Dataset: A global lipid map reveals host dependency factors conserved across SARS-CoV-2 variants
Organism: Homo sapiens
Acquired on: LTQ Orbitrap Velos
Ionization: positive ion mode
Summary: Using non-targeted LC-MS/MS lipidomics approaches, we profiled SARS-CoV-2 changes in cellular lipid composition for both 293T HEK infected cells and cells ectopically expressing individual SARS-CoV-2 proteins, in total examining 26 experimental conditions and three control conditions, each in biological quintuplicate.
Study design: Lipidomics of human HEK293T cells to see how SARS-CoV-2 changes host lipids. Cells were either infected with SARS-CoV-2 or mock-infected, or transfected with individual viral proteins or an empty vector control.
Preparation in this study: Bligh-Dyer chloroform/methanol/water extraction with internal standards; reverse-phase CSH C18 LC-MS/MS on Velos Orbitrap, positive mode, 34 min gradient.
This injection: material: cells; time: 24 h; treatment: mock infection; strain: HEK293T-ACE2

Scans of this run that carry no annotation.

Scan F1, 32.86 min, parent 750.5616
(733.516,23)
(732.629,100)
(731.644,47)
(715.740,11)
(714.609,22)
(704.573,4)
(697.660,6)
(692.498,6)
(691.775,4)
(690.560,20)
(689.609,11)
(687.634,9)
(674.619,4)
(663.673,12)
(661.672,6)
(650.786,4)
(645.756,5)
(605.644,4)

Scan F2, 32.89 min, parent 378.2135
(361.295,16)
(360.247,100)
(350.305,8)
(342.174,9)
(336.345,6)
(334.251,6)
(332.305,7)
(320.265,10)
(318.289,15)
(304.240,6)
(279.260,5)
(276.228,7)
(248.280,9)
(218.156,5)
(169.154,4)
(123.077,6)
(111.128,4)
(97.078,5)

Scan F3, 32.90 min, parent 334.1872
(317.203,39)
(316.265,100)
(315.239,8)
(299.199,8)
(298.336,8)
(292.324,7)
(276.253,11)
(274.261,28)
(235.244,8)
(180.161,9)
(171.079,11)
(169.146,13)
(167.138,8)
(149.082,10)
(123.145,11)
(115.129,10)
(113.137,13)
(109.073,8)

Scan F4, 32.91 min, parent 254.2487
(237.192,39)
(236.192,100)
(217.932,11)
(197.134,7)
(196.155,18)
(194.042,47)
(184.089,9)
(180.116,17)
(179.110,13)
(176.130,10)
(168.144,21)
(166.199,8)
(154.146,6)
(150.142,10)
(139.128,8)
(138.160,12)
(137.146,31)
(123.059,9)

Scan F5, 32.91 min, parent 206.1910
(191.105,6)
(189.201,100)
(188.160,88)
(178.152,48)
(164.114,43)
(163.194,17)
(162.078,14)
(161.081,20)
(160.172,34)
(159.177,7)
(150.190,41)
(147.093,22)
(135.920,80)
(133.947,7)
(124.088,18)
(122.152,21)
(109.141,24)

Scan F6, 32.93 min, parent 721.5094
(704.670,23)
(703.601,100)
(702.646,72)
(686.539,9)
(685.552,27)
(684.537,6)
(675.697,11)
(665.509,13)
(663.547,12)
(661.528,74)
(660.764,15)
(659.779,9)
(658.682,9)
(647.466,8)
(646.550,6)
(633.592,9)
(632.796,7)
(591.541,8)

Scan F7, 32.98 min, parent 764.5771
(747.585,26)
(746.785,100)
(745.611,54)
(729.569,17)
(728.595,16)
(718.570,11)
(706.683,7)
(704.554,29)
(703.646,10)
(701.686,8)
(687.736,6)
(686.625,7)
(676.669,12)
(663.563,6)
(660.610,6)
(634.521,8)
(591.876,6)
(494.095,11)

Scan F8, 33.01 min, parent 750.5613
(733.625,39)
(732.624,100)
(731.649,62)
(715.709,14)
(714.710,21)
(713.789,7)
(703.721,6)
(691.829,6)
(690.709,16)
(689.616,21)
(687.545,6)
(676.616,7)
(675.642,6)
(663.545,9)
(662.729,7)
(661.495,8)
(619.517,12)
(506.525,6)

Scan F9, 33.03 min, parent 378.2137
(361.163,15)
(360.228,100)
(350.379,6)
(343.328,6)
(342.176,6)
(334.153,7)
(332.237,5)
(320.233,9)
(319.389,6)
(318.285,14)
(304.278,4)
(290.232,6)
(264.150,4)
(233.903,5)
(222.200,4)
(141.123,4)
(123.151,6)
(99.074,3)

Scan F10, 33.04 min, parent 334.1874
(317.179,39)
(316.237,100)
(315.237,6)
(298.172,6)
(288.225,9)
(276.168,12)
(274.214,23)
(252.311,5)
(220.088,6)
(218.146,6)
(204.212,10)
(171.155,13)
(169.139,8)
(167.186,6)
(149.128,8)
(123.151,9)
(115.112,6)
(109.122,7)

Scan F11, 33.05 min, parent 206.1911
(189.071,38)
(188.188,100)
(178.178,16)
(165.025,6)
(164.214,67)
(163.016,5)
(162.155,12)
(150.103,17)
(145.164,13)
(136.155,9)
(124.037,25)
(111.944,8)
(111.116,4)
(106.093,15)
(94.075,15)

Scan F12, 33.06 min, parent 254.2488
(237.152,43)
(236.150,100)
(219.150,7)
(208.218,19)
(197.149,20)
(196.142,26)
(194.176,41)
(182.144,27)
(179.135,15)
(168.142,18)
(166.105,11)
(155.178,19)
(154.133,11)
(151.030,8)
(138.080,7)
(123.138,7)
(122.090,7)
(86.072,8)

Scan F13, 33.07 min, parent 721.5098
(704.577,23)
(703.614,100)
(702.665,64)
(685.646,17)
(684.752,10)
(675.690,12)
(665.528,11)
(663.619,8)
(661.565,59)
(660.917,22)
(659.776,7)
(658.691,7)
(647.581,6)
(633.564,6)
(632.730,5)
(605.520,7)
(603.633,5)
(591.393,8)

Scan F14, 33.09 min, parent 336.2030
(319.173,29)
(318.216,100)
(317.255,6)
(301.180,12)
(300.211,10)
(294.246,9)
(290.198,8)
(278.204,12)
(277.188,6)
(276.196,16)
(262.233,6)
(237.135,7)
(222.113,11)
(166.155,5)
(164.126,9)
(131.142,7)
(123.071,10)
(115.120,6)

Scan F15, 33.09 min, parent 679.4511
(662.421,25)
(661.486,100)
(660.820,21)
(643.575,3)
(623.322,58)
(619.540,4)
(607.367,7)
(605.359,10)
(567.269,10)
(551.284,3)

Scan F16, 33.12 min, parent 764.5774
(747.636,30)
(746.607,100)
(745.685,43)
(730.582,5)
(729.645,17)
(728.671,16)
(721.593,5)
(706.672,5)
(705.995,10)
(704.211,20)
(701.704,8)
(690.646,8)
(686.234,5)
(676.468,7)
(675.641,8)
(671.745,7)
(665.699,5)
(249.178,5)

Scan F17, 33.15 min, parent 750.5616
(733.698,25)
(732.640,100)
(731.660,55)
(715.687,13)
(714.714,24)
(713.817,7)
(706.660,5)
(697.717,6)
(690.736,9)
(689.862,14)
(688.956,5)
(678.934,5)
(676.570,5)
(674.026,6)
(672.788,5)
(663.625,12)
(662.774,10)
(633.510,5)

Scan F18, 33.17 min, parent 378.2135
(361.307,18)
(360.243,100)
(350.352,4)
(346.303,4)
(343.280,5)
(342.252,13)
(336.293,13)
(334.331,7)
(332.274,4)
(320.274,8)
(318.134,13)
(315.376,6)
(290.225,6)
(248.179,6)
(178.198,5)
(123.134,7)
(115.104,6)
(97.079,8)

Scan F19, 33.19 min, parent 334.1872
(317.167,40)
(316.227,100)
(315.246,9)
(299.221,6)
(298.265,11)
(276.295,10)
(274.162,12)
(270.988,8)
(235.089,10)
(204.144,7)
(171.046,13)
(169.058,8)
(139.174,8)
(113.028,12)
(111.065,10)
(101.109,13)
(99.083,6)
(97.036,13)

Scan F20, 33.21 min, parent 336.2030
(319.168,35)
(318.258,100)
(301.230,8)
(300.253,17)
(299.284,5)
(294.275,9)
(290.250,12)
(278.171,11)
(276.169,22)
(262.314,6)
(248.267,8)
(222.253,6)
(180.226,8)
(164.180,8)
(162.192,6)
(137.081,9)
(123.065,13)
(111.111,6)

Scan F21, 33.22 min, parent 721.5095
(704.642,16)
(703.608,100)
(702.607,74)
(686.660,8)
(685.534,15)
(684.597,7)
(675.616,8)
(665.451,7)
(664.778,5)
(663.445,5)
(661.518,59)
(660.795,18)
(659.737,5)
(658.753,7)
(647.567,7)
(633.413,8)
(591.453,9)
(589.571,5)

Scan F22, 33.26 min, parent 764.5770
(755.679,7)
(679.326,6)
(630.370,6)
(508.881,5)
(493.860,7)
(486.267,6)
(439.986,6)
(383.291,6)
(370.301,5)
(342.848,5)
(209.078,6)
(183.085,5)
(158.078,5)
(123.081,11)
(102.128,100)

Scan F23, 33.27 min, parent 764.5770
(755.069,8)
(747.681,38)
(746.715,100)
(745.836,75)
(730.490,10)
(729.622,15)
(728.662,20)
(728.047,9)
(704.558,18)
(702.786,8)
(690.269,7)
(688.785,8)
(686.483,8)
(675.775,7)
(669.800,7)
(663.272,10)
(578.217,7)
(576.286,9)

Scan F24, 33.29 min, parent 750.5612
(733.580,37)
(732.562,100)
(731.680,64)
(715.626,17)
(714.791,12)
(713.813,6)
(691.500,12)
(690.566,17)
(689.626,9)
(676.528,6)
(674.721,6)
(663.538,11)
(661.694,8)
(634.244,7)
(620.471,8)
(617.612,7)
(602.660,6)
(535.451,6)

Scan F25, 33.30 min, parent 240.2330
(223.136,63)
(222.091,96)
(212.210,11)
(208.205,18)
(207.245,25)
(194.115,33)
(183.223,10)
(180.101,47)
(166.143,18)
(164.211,11)
(156.078,9)
(154.188,28)
(152.151,28)
(150.155,28)
(137.100,11)
(123.137,14)
(100.104,100)
(86.066,63)

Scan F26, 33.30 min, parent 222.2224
(205.233,32)
(204.100,100)
(187.176,3)
(180.081,19)
(176.218,7)
(166.000,15)
(164.128,11)
(162.173,24)
(161.067,2)
(152.100,10)
(136.991,3)
(134.012,4)
(123.039,12)
(122.113,3)
(113.018,4)
(111.869,2)
(111.053,2)
(110.001,10)

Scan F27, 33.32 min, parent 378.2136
(361.354,19)
(360.251,100)
(359.410,7)
(343.384,5)
(342.117,8)
(336.272,6)
(334.121,6)
(332.347,5)
(320.329,11)
(318.343,13)
(316.299,4)
(304.269,6)
(279.309,4)
(194.076,4)
(192.158,5)
(191.161,5)
(123.076,8)
(109.101,4)

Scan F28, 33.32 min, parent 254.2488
(237.109,32)
(236.159,100)
(219.178,13)
(218.098,8)
(212.230,15)
(208.188,13)
(197.125,11)
(196.095,36)
(195.167,11)
(194.057,39)
(179.141,13)
(168.107,26)
(154.197,11)
(150.185,12)
(138.179,9)
(137.172,37)
(123.131,8)
(100.131,76)

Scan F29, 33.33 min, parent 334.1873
(317.186,47)
(316.186,100)
(299.186,7)
(298.228,7)
(276.175,6)
(274.087,19)
(260.089,6)
(180.195,9)
(171.055,8)
(169.118,9)
(167.065,10)
(149.084,12)
(141.118,6)
(122.969,9)
(115.085,13)
(113.130,11)
(109.139,9)
(97.115,12)

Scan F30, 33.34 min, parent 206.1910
(189.173,100)
(178.125,69)
(176.815,7)
(176.164,8)
(173.126,7)
(165.034,7)
(164.128,54)
(162.045,6)
(161.120,17)
(148.169,40)
(147.114,26)
(136.147,46)
(121.119,24)
(111.077,11)

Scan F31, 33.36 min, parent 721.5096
(704.544,17)
(703.553,100)
(702.590,60)
(686.594,7)
(685.558,16)
(684.549,8)
(675.697,9)
(667.613,5)
(665.421,13)
(664.634,5)
(663.516,6)
(661.491,67)
(660.628,14)
(658.872,5)
(647.571,5)
(633.438,6)
(605.406,6)
(591.376,6)

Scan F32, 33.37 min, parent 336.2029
(319.188,21)
(318.259,100)
(308.047,5)
(304.264,5)
(301.222,5)
(300.217,13)
(292.339,4)
(290.311,5)
(278.263,8)
(277.144,4)
(276.148,11)
(258.235,4)
(222.026,6)
(205.973,5)
(179.217,4)
(164.206,7)
(137.119,8)
(123.142,9)

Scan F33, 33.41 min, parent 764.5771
(747.565,20)
(746.654,100)
(745.909,63)
(745.135,13)
(730.564,6)
(729.752,13)
(728.714,22)
(720.741,6)
(718.637,9)
(706.825,6)
(705.984,15)
(704.635,28)
(703.806,10)
(702.992,7)
(700.829,6)
(690.633,11)
(687.779,8)
(676.590,6)

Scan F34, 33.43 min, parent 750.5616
(741.959,6)
(733.656,38)
(732.643,100)
(731.722,65)
(715.641,12)
(714.589,15)
(713.600,7)
(704.708,7)
(696.752,6)
(692.583,9)
(691.654,7)
(690.523,21)
(689.629,12)
(688.714,5)
(687.714,6)
(673.525,7)
(663.483,18)
(620.631,5)

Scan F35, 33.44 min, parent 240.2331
(223.116,52)
(222.085,94)
(212.151,9)
(207.195,15)
(206.236,22)
(194.210,43)
(183.155,17)
(182.130,14)
(180.119,56)
(169.201,9)
(168.155,16)
(164.190,16)
(155.096,39)
(154.193,31)
(150.016,34)
(141.153,30)
(137.165,8)
(100.130,100)

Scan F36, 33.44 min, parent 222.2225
(206.126,6)
(205.247,17)
(204.174,100)
(194.119,4)
(180.101,40)
(178.125,4)
(166.169,10)
(152.184,25)
(151.127,7)
(149.182,2)
(139.129,3)
(137.169,5)
(136.165,2)
(133.094,4)
(126.107,5)
(125.114,10)
(123.085,4)

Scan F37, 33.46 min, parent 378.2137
(361.200,20)
(360.269,100)
(359.284,6)
(350.315,4)
(343.175,7)
(342.178,10)
(336.335,9)
(332.263,8)
(320.317,6)
(319.280,6)
(318.099,22)
(304.341,4)
(290.337,6)
(279.179,3)
(141.080,4)
(137.094,7)
(123.031,9)
(99.133,5)

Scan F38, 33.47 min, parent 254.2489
(237.175,39)
(236.115,100)
(220.266,9)
(218.119,14)
(212.114,8)
(208.121,20)
(197.172,11)
(196.212,32)
(194.249,30)
(182.203,27)
(180.218,11)
(179.126,21)
(168.140,15)
(155.199,23)
(138.086,10)
(137.084,30)
(100.134,63)
(86.112,14)

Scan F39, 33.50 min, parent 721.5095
(704.577,24)
(703.586,100)
(702.611,69)
(685.547,15)
(684.594,10)
(675.557,7)
(673.459,6)
(665.438,12)
(664.568,7)
(663.463,8)
(661.496,76)
(660.738,18)
(659.682,10)
(658.677,6)
(647.260,16)
(633.580,6)
(632.549,5)
(591.462,6)

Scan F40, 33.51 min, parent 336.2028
(319.248,22)
(318.260,100)
(317.328,7)
(301.160,6)
(300.194,16)
(294.274,6)
(290.202,6)
(278.156,9)
(276.156,19)
(236.223,6)
(222.117,8)
(204.157,5)
(182.166,6)
(164.150,10)
(152.180,5)
(137.165,7)
(123.098,12)
(115.040,7)

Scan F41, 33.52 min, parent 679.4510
(662.473,23)
(661.534,100)
(660.793,23)
(643.532,2)
(623.338,54)
(619.498,3)
(607.307,8)
(605.311,10)
(567.294,11)
(551.271,2)

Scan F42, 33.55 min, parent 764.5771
(747.721,43)
(746.635,100)
(745.643,32)
(729.731,20)
(728.858,18)
(727.799,7)
(718.532,9)
(706.636,8)
(704.739,24)
(703.965,12)
(701.628,6)
(700.746,4)
(688.706,5)
(686.592,5)
(676.756,8)
(649.811,5)
(634.530,5)
(519.324,5)

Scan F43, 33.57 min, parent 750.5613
(733.573,38)
(732.659,100)
(731.711,59)
(716.489,5)
(715.660,14)
(714.627,12)
(713.759,8)
(706.725,6)
(692.632,6)
(691.578,9)
(690.567,24)
(689.669,10)
(687.831,10)
(675.717,6)
(674.676,5)
(672.716,9)
(663.532,17)
(661.460,9)

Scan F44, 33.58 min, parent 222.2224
(205.250,15)
(204.103,100)
(194.173,3)
(186.017,3)
(180.173,38)
(166.055,15)
(165.100,6)
(164.150,11)
(163.082,6)
(151.176,12)
(148.105,4)
(144.030,3)
(140.123,3)
(135.106,4)
(132.104,5)
(123.129,14)
(108.098,3)
(85.081,4)

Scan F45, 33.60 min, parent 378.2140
(361.215,25)
(360.288,100)
(359.205,5)
(342.320,7)
(336.415,5)
(334.312,9)
(332.185,9)
(320.317,8)
(318.270,14)
(300.325,4)
(265.264,4)
(248.186,6)
(171.142,3)
(137.108,4)
(123.097,5)
(111.036,4)
(99.123,8)
(97.103,6)

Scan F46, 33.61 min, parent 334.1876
(317.223,32)
(316.258,100)
(299.236,10)
(298.290,11)
(292.222,4)
(288.245,8)
(274.298,17)
(257.192,4)
(204.073,5)
(180.099,10)
(171.039,5)
(169.162,8)
(149.115,6)
(136.177,5)
(124.133,4)
(123.159,11)
(113.154,11)
(97.102,9)

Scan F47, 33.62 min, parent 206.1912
(189.208,86)
(188.092,100)
(178.174,67)
(177.168,16)
(174.140,16)
(171.201,18)
(162.205,7)
(161.079,29)
(150.184,45)
(147.018,4)
(146.101,13)
(136.053,7)
(132.138,5)

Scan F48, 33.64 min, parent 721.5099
(704.635,19)
(703.577,100)
(702.670,71)
(701.940,7)
(685.641,18)
(684.468,10)
(676.761,6)
(675.667,10)
(665.513,14)
(664.619,7)
(663.591,8)
(661.263,86)
(658.597,11)
(647.562,7)
(591.462,6)
(590.623,6)
(547.380,6)
(533.232,6)

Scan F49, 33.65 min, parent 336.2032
(319.252,28)
(318.210,100)
(317.261,7)
(301.136,11)
(300.192,18)
(293.203,5)
(290.228,9)
(278.274,7)
(276.158,21)
(258.082,5)
(248.219,8)
(222.189,12)
(169.183,5)
(164.148,14)
(137.145,6)
(123.118,13)
(115.054,7)
(109.136,5)

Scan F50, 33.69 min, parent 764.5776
(747.587,27)
(746.658,100)
(745.803,54)
(729.750,18)
(728.723,23)
(727.437,6)
(718.034,4)
(711.283,5)
(706.684,9)
(705.866,6)
(704.544,14)
(701.937,7)
(676.636,8)
(668.465,8)
(662.570,5)
(659.866,5)
(632.353,5)
(592.781,4)

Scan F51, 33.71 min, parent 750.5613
(733.686,28)
(732.621,100)
(731.720,73)
(715.614,9)
(714.620,19)
(713.486,7)
(705.702,6)
(690.591,16)
(689.579,16)
(676.386,6)
(673.643,6)
(672.687,6)
(663.494,11)
(662.584,8)
(661.465,8)
(660.622,7)
(620.542,9)
(619.672,8)

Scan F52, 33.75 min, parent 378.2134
(361.341,20)
(360.249,100)
(342.237,9)
(336.338,8)
(333.769,4)
(332.337,10)
(320.314,6)
(319.307,5)
(318.220,21)
(304.265,4)
(290.318,6)
(282.312,3)
(248.138,4)
(204.223,3)
(159.141,3)
(123.022,10)
(115.136,3)
(95.131,4)

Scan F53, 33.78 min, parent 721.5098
(704.650,15)
(703.613,100)
(702.639,74)
(685.780,17)
(684.878,11)
(675.626,9)
(665.446,9)
(664.626,10)
(662.646,6)
(661.558,62)
(660.843,20)
(659.662,10)
(647.556,8)
(633.582,8)
(605.140,9)
(591.454,7)
(589.419,10)
(531.017,7)

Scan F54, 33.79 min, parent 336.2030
(319.233,27)
(318.235,100)
(301.075,7)
(300.169,15)
(294.173,8)
(290.266,8)
(278.233,13)
(277.346,5)
(276.202,14)
(261.320,10)
(237.213,5)
(224.229,5)
(204.162,6)
(164.078,13)
(137.087,6)
(123.074,11)
(115.079,6)
(97.124,6)

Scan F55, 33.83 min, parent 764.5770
(747.633,34)
(746.662,100)
(745.848,45)
(729.630,13)
(728.583,23)
(722.485,5)
(718.818,4)
(706.570,9)
(705.618,6)
(704.706,22)
(703.650,11)
(676.604,8)
(675.633,6)
(663.671,6)
(660.501,7)
(576.437,5)
(534.582,5)
(286.259,4)

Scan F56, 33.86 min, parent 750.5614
(733.653,27)
(732.583,100)
(731.620,56)
(715.640,14)
(714.450,23)
(704.883,6)
(697.572,5)
(692.788,6)
(691.879,6)
(690.650,23)
(689.646,14)
(688.452,9)
(676.513,9)
(675.569,6)
(663.517,13)
(662.562,5)
(661.692,6)
(561.598,5)

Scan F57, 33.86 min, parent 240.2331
(223.129,66)
(222.131,85)
(208.228,23)
(207.210,17)
(204.126,9)
(194.106,42)
(183.142,13)
(182.096,13)
(180.172,40)
(169.153,16)
(168.159,28)
(164.210,23)
(154.171,17)
(152.152,27)
(150.126,21)
(141.079,16)
(137.111,12)
(100.127,100)

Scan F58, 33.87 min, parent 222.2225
(205.123,28)
(204.159,100)
(194.212,5)
(193.245,7)
(179.915,33)
(176.183,8)
(165.144,5)
(164.207,15)
(163.026,3)
(162.129,14)
(156.173,5)
(153.179,6)
(152.142,14)
(134.086,4)
(130.020,4)
(126.127,4)
(125.127,3)
(107.029,3)

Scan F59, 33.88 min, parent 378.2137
(361.282,20)
(360.331,100)
(342.240,10)
(336.314,4)
(334.349,9)
(320.309,10)
(318.184,12)
(316.363,4)
(306.318,4)
(301.204,4)
(290.328,4)
(251.226,4)
(236.115,4)
(222.143,3)
(149.128,4)
(124.100,4)
(123.128,5)
(115.103,6)

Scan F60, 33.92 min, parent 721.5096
(704.595,12)
(703.579,100)
(702.664,55)
(701.951,6)
(685.600,17)
(684.681,8)
(675.829,6)
(665.464,7)
(664.746,5)
(663.613,9)
(661.511,61)
(660.809,15)
(659.894,6)
(647.540,8)
(643.641,5)
(632.796,7)
(605.430,6)
(591.424,6)

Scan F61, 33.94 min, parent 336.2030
(319.202,27)
(318.252,100)
(317.244,4)
(301.194,7)
(300.216,14)
(290.238,5)
(279.218,4)
(278.246,11)
(276.266,13)
(262.243,5)
(237.149,4)
(222.249,10)
(169.138,4)
(163.975,11)
(137.093,10)
(125.058,5)
(123.069,8)
(97.108,6)

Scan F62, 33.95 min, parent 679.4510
(662.466,22)
(661.536,100)
(660.787,20)
(643.563,2)
(623.328,55)
(619.471,5)
(607.325,7)
(605.383,10)
(567.336,9)
(551.264,3)

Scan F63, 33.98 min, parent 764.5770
(747.735,23)
(746.673,100)
(745.824,32)
(729.810,10)
(728.747,6)
(728.057,4)
(720.760,3)
(719.024,3)
(711.483,5)
(706.709,6)
(704.665,17)
(702.036,4)
(690.430,4)
(688.886,7)
(686.545,4)
(676.694,6)
(608.565,4)
(607.095,5)

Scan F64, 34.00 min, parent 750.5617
(733.569,24)
(732.620,100)
(731.650,49)
(715.645,15)
(714.674,13)
(696.682,5)
(692.670,5)
(690.594,18)
(689.549,14)
(688.751,7)
(672.695,4)
(663.613,11)
(662.660,6)
(661.525,5)
(647.475,4)
(605.758,5)
(577.647,5)
(575.490,6)

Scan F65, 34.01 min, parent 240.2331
(223.269,45)
(222.178,91)
(208.185,14)
(198.206,14)
(194.180,34)
(183.215,15)
(182.156,23)
(180.074,53)
(168.209,20)
(166.181,15)
(164.116,17)
(154.147,18)
(150.112,44)
(141.188,22)
(138.157,10)
(136.144,30)
(100.127,100)
(86.104,63)

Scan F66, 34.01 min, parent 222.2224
(205.182,10)
(204.167,100)
(203.129,7)
(180.128,40)
(178.857,5)
(176.127,5)
(165.209,6)
(164.052,18)
(163.158,9)
(162.155,18)
(152.193,15)
(148.088,3)
(126.078,3)
(123.153,5)
(122.093,2)
(113.060,3)
(112.134,3)
(110.001,3)
